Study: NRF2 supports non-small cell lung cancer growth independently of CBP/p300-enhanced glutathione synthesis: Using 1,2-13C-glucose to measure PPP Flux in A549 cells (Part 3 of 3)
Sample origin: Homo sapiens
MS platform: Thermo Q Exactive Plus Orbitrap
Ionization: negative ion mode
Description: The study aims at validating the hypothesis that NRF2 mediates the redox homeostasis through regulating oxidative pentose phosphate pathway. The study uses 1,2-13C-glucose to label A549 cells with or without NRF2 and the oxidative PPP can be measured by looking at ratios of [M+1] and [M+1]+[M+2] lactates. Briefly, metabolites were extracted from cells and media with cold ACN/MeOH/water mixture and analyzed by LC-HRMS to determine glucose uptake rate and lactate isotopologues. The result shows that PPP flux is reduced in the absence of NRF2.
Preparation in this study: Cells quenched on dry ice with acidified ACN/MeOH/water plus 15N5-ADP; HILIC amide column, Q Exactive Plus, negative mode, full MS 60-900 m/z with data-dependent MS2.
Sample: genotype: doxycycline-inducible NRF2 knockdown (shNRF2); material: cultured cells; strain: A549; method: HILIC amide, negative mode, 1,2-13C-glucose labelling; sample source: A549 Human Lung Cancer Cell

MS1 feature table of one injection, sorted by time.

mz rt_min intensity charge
178.050 2.18 5.7e5 -
258.135 2.18 1.6e6 1
137.891 2.19 6.3e5 -
117.928 2.20 2.8e5 -
136.891 2.21 5.0e6 -
134.897 2.22 3.6e5 -
61.987 2.22 1.6e6 -
420.227 2.22 3.1e5 -
384.251 2.23 2.1e6 1
166.017 2.23 1.4e6 -
216.124 2.23 5.3e5 -
699.492 2.23 4.9e5 1
329.208 2.23 3.4e5 -
123.901 2.23 2.8e6 -
215.128 2.24 3.3e5 -
273.128 2.25 2.4e6 1
188.092 2.25 3.6e5 -
164.983 2.27 3.7e5 -
173.967 2.27 3.5e5 -
123.901 2.30 2.5e6 -
279.039 2.30 1.1e6 -
550.327 2.30 3.4e5 1
245.034 2.30 1.5e6 1
258.135 2.30 1.0e6 1
250.072 2.30 9.9e5 -
280.042 2.30 4.0e5 -
249.101 2.30 3.8e5 -
123.901 2.31 2.8e6 -
163.039 2.31 3.8e5 -
173.004 2.31 3.7e5 -
281.037 2.31 3.3e5 -
252.069 2.31 3.2e5 -
96.921 2.31 1.5e6 -
194.905 2.31 1.2e6 -
148.027 2.31 1.2e6 -
207.029 2.31 1.1e6 1
101.023 2.31 2.8e5 -
123.901 2.32 2.7e6 -
249.977 2.32 1.7e6 -
325.213 2.32 1.6e6 1
122.975 2.32 1.5e6 -
125.899 2.32 9.7e5 -
82.953 2.32 9.3e5 -
176.843 2.32 9.2e5 -
180.840 2.32 5.4e5 -
248.963 2.32 5.1e5 -
61.987 2.32 1.5e6 -
439.212 2.32 7.4e5 1
111.080 2.32 3.4e5 -
301.052 2.32 3.1e5 -
174.964 2.33 1.2e6 -
213.017 2.33 4.9e5 -
165.019 2.33 4.6e5 -
514.350 2.34 1.9e6 1
96.921 2.34 1.6e6 -
96.968 2.34 1.2e6 -
150.024 2.34 4.8e5 -
168.066 2.34 4.3e5 -
112.050 2.34 2.5e6 1
148.027 2.34 1.4e6 -
178.843 2.34 6.3e5 -
176.961 2.34 4.9e5 -
266.998 2.34 4.4e5 -
302.066 2.34 4.3e5 -
277.978 2.34 4.0e5 -
280.935 2.34 3.4e5 -
138.859 2.34 3.0e5 -
134.864 2.35 4.2e6 -
137.986 2.35 1.2e6 -
178.840 2.35 4.3e5 -
84.950 2.35 3.7e5 -
303.013 2.36 1.2e6 -
305.010 2.36 5.4e5 -
711.492 2.36 3.8e5 -
96.959 2.36 3.0e5 -
136.862 2.36 1.6e6 -
278.938 2.36 7.4e5 -
115.014 2.38 9.9e5 -
242.961 2.38 6.4e5 -
253.942 2.38 6.2e5 -
275.982 2.38 5.2e5 -
356.916 2.38 5.1e5 -
222.990 2.38 4.7e5 -
158.020 2.38 2.0e6 -
96.921 2.38 1.7e6 -
276.978 2.38 1.7e6 -
302.928 2.38 5.5e5 -
313.909 2.38 3.6e5 -
359.833 2.38 3.3e5 -
136.891 2.39 4.7e6 -
190.054 2.39 3.8e6 1
132.899 2.39 1.1e6 -
210.931 2.39 7.2e5 -
278.975 2.39 7.1e5 -
275.036 2.39 4.6e5 -
208.934 2.39 2.0e6 -
241.965 2.39 3.9e5 -
228.124 2.40 3.6e5 -
249.101 2.41 3.9e5 -
398.105 2.41 3.6e5 -
311.912 2.41 3.0e5 -
259.936 2.41 7.6e5 -
176.038 2.41 7.3e5 -
90.018 2.42 2.4e6 -
61.987 2.42 1.3e6 -
254.939 2.42 1.2e6 -
331.919 2.42 6.0e5 -
277.942 2.42 3.7e5 -
281.055 2.43 5.4e5 -
116.927 2.43 1.2e6 -
216.965 2.43 3.0e5 -
236.928 2.44 4.0e5 -
252.942 2.44 2.9e6 -
65.013 2.44 1.4e6 -
234.931 2.44 8.8e5 -
380.906 2.45 4.0e5 -
125.899 2.46 5.6e5 -
330.919 2.46 2.3e6 -
197.957 2.46 1.9e6 -
162.041 2.46 1.1e6 -
199.953 2.46 8.9e5 -
96.921 2.47 1.5e6 -
329.923 2.47 6.2e5 -
301.932 2.47 2.9e5 -
312.909 2.47 1.2e6 -
123.901 2.48 1.8e6 -
247.050 2.48 5.3e5 -
90.018 2.49 2.1e6 -
332.916 2.49 9.5e5 -
251.945 2.49 8.7e5 -
125.899 2.49 5.9e5 -
200.951 2.50 4.8e5 -
300.968 2.50 4.3e5 -
257.925 2.51 5.2e5 -
112.014 2.51 4.4e5 -
173.045 2.51 4.8e5 -
257.939 2.51 2.3e6 -
314.906 2.51 5.0e5 -
249.100 2.51 3.9e5 -
155.001 2.53 3.2e5 -
210.071 2.54 3.7e5 -
208.074 2.55 1.2e6 1
357.835 2.56 8.3e5 -
197.807 2.56 5.4e5 -
248.987 2.56 5.9e5 -
276.932 2.57 8.2e5 -
137.986 2.57 5.8e5 -
125.899 2.57 5.1e5 -
114.030 2.58 1.8e6 -
90.018 2.58 1.7e6 -
195.810 2.58 4.3e5 -
96.921 2.59 1.4e6 -
60.016 2.59 4.6e6 -
97.003 2.59 1.4e6 -
125.899 2.59 5.1e5 -
136.891 2.60 3.7e6 -
193.013 2.60 1.1e6 -
158.033 2.60 4.0e5 -
158.039 2.60 1.0e6 -
248.846 2.60 3.7e5 -
61.017 2.61 1.8e6 -
125.899 2.61 5.1e5 -
114.030 2.62 2.5e6 1
97.003 2.62 1.6e6 -
96.921 2.62 1.5e6 -
226.023 2.63 3.5e5 -
195.010 2.63 3.8e5 -
158.033 2.63 3.4e5 -
90.018 2.64 1.6e6 -
123.901 2.64 1.4e6 -
328.998 2.64 4.9e5 1
125.899 2.64 4.5e5 -
136.891 2.64 3.8e6 -
224.028 2.64 2.2e6 -
251.094 2.64 6.8e5 -
147.046 2.64 5.6e5 -
128.034 2.64 4.7e5 -
303.002 2.64 3.9e5 -
206.017 2.64 3.6e5 -
159.024 2.64 3.0e5 -
207.013 2.65 1.4e6 -
163.006 2.65 8.0e5 -
121.049 2.66 2.8e5 -
125.899 2.66 4.6e5 -
471.943 2.66 4.1e5 -
181.071 2.67 3.6e5 -
96.921 2.68 1.6e6 -
70.945 2.68 6.2e5 -
202.108 2.68 3.9e5 -
90.018 2.69 1.3e6 -
125.899 2.71 4.6e5 -
90.018 2.71 1.3e6 -
136.891 2.71 3.7e6 -
96.921 2.71 1.6e6 -
123.901 2.72 1.2e6 -
249.100 2.72 3.3e5 -
134.897 2.72 3.1e5 -
90.018 2.75 1.1e6 -
298.070 2.75 3.4e5 1
61.987 2.75 1.1e6 -
248.846 2.75 3.4e5 -
123.901 2.77 1.1e6 -
201.053 2.77 3.8e5 -
261.055 2.78 4.1e5 -
258.921 2.78 1.9e6 -
259.921 2.78 3.8e5 1
128.034 2.79 1.0e6 -
139.983 2.80 5.6e5 -
125.899 2.80 4.1e5 -
60.016 2.81 3.2e6 -
128.034 2.82 1.2e6 -
158.081 2.82 5.5e5 -
61.987 2.83 1.1e6 -
99.925 2.83 5.7e5 -
230.140 2.83 6.0e5 1
329.208 2.83 5.2e5 -
139.984 2.84 1.0e6 -
70.945 2.85 8.5e5 -
125.899 2.85 3.6e5 -
60.016 2.86 3.2e6 1
61.987 2.86 1.0e6 -
139.984 2.86 9.0e5 -
249.101 2.86 2.9e5 -
123.901 2.87 9.1e5 -
125.899 2.88 3.5e5 -
61.987 2.89 1.0e6 -
112.998 2.89 4.3e5 -
399.262 2.92 7.2e5 1
258.055 2.93 2.9e6 -
89.023 2.93 4.3e5 -
294.032 2.93 4.3e5 -
224.067 2.94 8.0e5 -
259.059 2.95 5.1e5 -
96.968 2.96 3.0e6 -
70.945 2.96 1.0e6 -
60.016 2.97 2.6e6 -
330.150 2.98 7.4e5 -
96.968 2.99 1.1e6 -
61.987 2.99 9.6e5 -
60.016 3.01 2.4e6 -
252.088 3.01 3.1e5 1
130.041 3.01 3.0e5 -
261.055 3.02 1.0e6 1
187.061 3.03 6.4e5 1
60.016 3.04 1.8e6 -
96.968 3.04 2.7e6 -
177.022 3.05 3.0e5 -
96.921 3.06 3.6e6 -
61.987 3.06 9.1e5 -
130.041 3.06 3.7e5 -
70.945 3.06 1.1e6 -
132.945 3.10 6.7e5 -
136.891 3.11 3.4e6 -
60.016 3.11 1.8e6 -
166.017 3.11 1.5e6 -
103.039 3.11 5.3e5 -
130.041 3.12 5.3e5 -
61.987 3.12 9.4e5 -
168.024 3.12 5.2e5 -
215.032 3.12 4.6e5 -
129.038 3.12 4.1e5 -
78.958 3.13 2.7e6 -
134.897 3.13 3.0e5 -
280.132 3.13 8.2e5 1
273.128 3.14 3.8e6 1
174.045 3.14 1.6e6 1
178.063 3.14 7.0e5 -
316.109 3.14 7.0e5 1
526.350 3.14 2.5e6 1
134.073 3.14 9.8e5 -
101.060 3.14 6.4e5 -
181.050 3.14 5.1e5 1
136.070 3.15 2.8e5 -
136.891 3.15 3.5e6 -
99.925 3.16 1.0e6 -
159.029 3.16 3.0e5 -
387.250 3.17 4.8e5 1
92.898 3.17 3.2e5 -
108.901 3.18 1.0e6 -
158.081 3.18 5.7e5 -
110.898 3.18 5.5e5 -
132.945 3.18 8.1e5 -
60.016 3.19 1.8e6 -
70.945 3.20 1.3e6 -
60.016 3.20 1.6e6 -
78.958 3.21 3.7e6 -
136.891 3.21 3.2e6 -
174.946 3.21 1.6e6 -
132.945 3.21 8.5e5 -
259.059 3.21 4.2e5 -
134.942 3.21 3.3e5 -
60.016 3.21 1.5e6 -
130.050 3.22 4.9e5 -
112.998 3.24 7.2e5 -
72.942 3.25 1.1e6 -
70.945 3.25 1.3e6 -
187.097 3.26 1.6e6 1
129.038 3.26 5.8e5 -
236.079 3.26 2.9e5 -
128.891 3.26 3.8e5 1
124.990 3.27 1.0e6 -
160.841 3.27 7.6e5 -
145.061 3.27 6.8e5 -
146.045 3.27 5.1e5 -
259.112 3.27 8.3e5 1
233.060 3.27 2.9e5 -
130.888 3.28 4.4e5 -
241.119 3.28 3.2e5 -
117.018 3.28 1.4e6 1
526.166 3.28 5.7e5 1
137.986 3.28 2.8e6 -
115.002 3.28 1.3e6 -
162.838 3.28 7.6e5 -
246.135 3.28 6.1e5 -
131.034 3.28 5.9e5 -
130.050 3.28 5.5e5 -
79.956 3.28 4.0e5 -
208.061 3.28 4.0e5 -
129.018 3.28 3.4e5 -
187.072 3.28 3.3e5 -
103.002 3.28 3.1e5 -
124.990 3.29 3.4e6 -
116.034 3.29 6.9e5 -
145.050 3.29 5.5e5 -
255.000 3.29 3.6e5 -
145.013 3.29 4.1e6 1
160.061 3.29 2.4e6 1
227.067 3.29 1.8e6 1
148.006 3.29 1.4e6 -
198.032 3.29 1.2e6 -
159.029 3.29 1.2e6 -
75.008 3.29 1.0e6 -
144.029 3.29 8.9e5 -
100.039 3.29 7.6e5 -
175.024 3.29 7.3e5 -
116.006 3.29 6.8e5 -
190.017 3.29 6.6e5 -
83.013 3.29 5.1e5 -
183.077 3.29 4.3e5 -
223.039 3.29 3.6e5 -
209.961 3.29 3.2e5 -
192.024 3.29 3.1e5 -
137.986 3.30 4.8e6 -
299.007 3.30 2.4e6 1
208.065 3.30 1.1e6 -
298.011 3.30 5.9e5 1
88.003 3.30 5.4e5 -
257.925 3.30 4.6e5 -
80.964 3.30 4.0e5 -
222.044 3.30 4.0e5 -
221.029 3.30 3.9e5 -
171.077 3.30 3.3e5 -
132.867 3.30 4.4e6 -
189.033 3.30 4.0e6 -
60.016 3.30 3.1e6 -
178.017 3.30 2.8e6 1
312.909 3.30 2.3e6 1
115.003 3.30 2.0e6 -
330.919 3.30 1.7e6 1
258.921 3.30 1.7e6 -
123.901 3.30 1.5e6 -
152.883 3.30 1.4e6 -
150.886 3.30 1.2e6 -
116.971 3.30 1.1e6 -
174.946 3.30 1.1e6 -
155.045 3.30 1.1e6 -
276.978 3.30 1.0e6 -
276.932 3.30 6.7e5 -
136.060 3.30 6.4e5 -
311.912 3.30 6.0e5 -
256.039 3.30 5.2e5 -
203.056 3.30 5.1e5 -
329.923 3.30 4.8e5 -
193.028 3.30 4.5e5 -
200.039 3.30 4.4e5 -
278.975 3.30 3.8e5 -
112.039 3.30 3.5e5 -
100.003 3.30 3.5e5 -
259.921 3.30 3.4e5 -
300.040 3.30 3.3e5 -
341.054 3.30 3.3e5 -
110.975 3.30 3.1e5 -
197.029 3.31 4.5e6 -
286.912 3.31 4.1e6 -
172.957 3.31 3.9e6 -
232.924 3.31 2.5e6 -
209.934 3.31 2.3e6 -
288.909 3.31 2.1e6 -
268.801 3.31 1.7e6 -
236.929 3.31 1.4e6 -
268.901 3.31 1.3e6 -
162.067 3.31 1.2e6 1
270.798 3.31 1.2e6 -
266.804 3.31 1.1e6 -
336.899 3.31 1.0e6 -
211.931 3.31 1.0e6 -
154.946 3.31 9.4e5 -
250.982 3.31 8.5e5 -
212.928 3.31 8.2e5 -
132.945 3.31 7.8e5 -
